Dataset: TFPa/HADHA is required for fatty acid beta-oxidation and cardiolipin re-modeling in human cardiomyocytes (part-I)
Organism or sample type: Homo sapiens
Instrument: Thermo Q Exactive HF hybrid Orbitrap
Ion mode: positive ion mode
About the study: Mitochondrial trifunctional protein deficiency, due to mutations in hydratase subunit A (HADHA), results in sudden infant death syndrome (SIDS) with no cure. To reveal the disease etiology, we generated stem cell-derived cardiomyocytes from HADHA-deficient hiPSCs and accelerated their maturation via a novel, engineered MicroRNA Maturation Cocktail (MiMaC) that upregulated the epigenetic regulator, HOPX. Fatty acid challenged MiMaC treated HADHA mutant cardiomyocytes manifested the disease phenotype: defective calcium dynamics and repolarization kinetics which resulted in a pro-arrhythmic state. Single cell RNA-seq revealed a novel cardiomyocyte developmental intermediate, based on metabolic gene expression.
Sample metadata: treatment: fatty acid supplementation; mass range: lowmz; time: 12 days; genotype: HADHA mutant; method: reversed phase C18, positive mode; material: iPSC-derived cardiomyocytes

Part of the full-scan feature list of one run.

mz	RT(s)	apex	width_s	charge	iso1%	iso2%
591.5708	698	1.2e6	4	-	-	-
751.7094	698	1.1e6	3	-	-	-
839.8271	698	1.0e6	4	-	-	-
299.2730	698	9.3e5	2	-	-	-
245.2265	698	8.1e5	5	-	-	-
378.1829	698	7.2e5	5	-	-	-
261.2578	698	6.6e5	3	-	-	-
1013.9216	698	2.3e5	9	-	-	-
151.1481	698	2.1e5	3	-	-	-
186.0629	698	2.1e5	4	-	-	-
369.3736	699	2.0e6	3	-	-	-
838.8214	699	1.5e6	4	-	-	-
565.5551	699	9.2e5	5	1	42	-
866.8441	699	8.7e5	5	-	-	-
934.9151	699	4.9e5	2	1	83	-
914.8519	699	3.5e5	4	-	-	-
592.5739	699	3.4e5	5	-	-	-
776.7282	699	9.6e5	4	1	45	-
1062.9429	699	8.0e5	7	1	105	37
869.7930	699	6.3e5	6	1	56	-
916.8684	699	5.5e5	9	-	-	-
1041.8810	699	5.4e5	8	-	-	-
135.0837	699	4.1e5	3	-	-	-
940.8698	699	2.5e5	4	1	75	-
214.1134	701	4.8e5	3	-	-	-
781.6831	701	2.1e5	3	-	-	-
1088.9568	702	3.0e5	5	1	70	-
214.1054	702	4.2e5	22	-	-	-
1016.8700	702	3.0e5	3	-	-	-
130.1534	702	2.9e5	4	-	-	-
149.0159	702	2.7e5	3	-	-	-
1042.8846	702	2.7e5	3	-	-	-
302.1445	702	2.1e6	25	1	10	-
216.9228	702	5.4e5	12	-	-	-
317.1149	702	4.7e5	19	-	-	-
279.1736	702	3.5e5	4	-	-	-
190.0499	702	2.4e5	2	-	-	-
226.9513	703	4.1e5	13	-	-	-
214.0705	703	3.1e5	5	-	-	-
324.2169	704	9.6e5	32	-	-	-
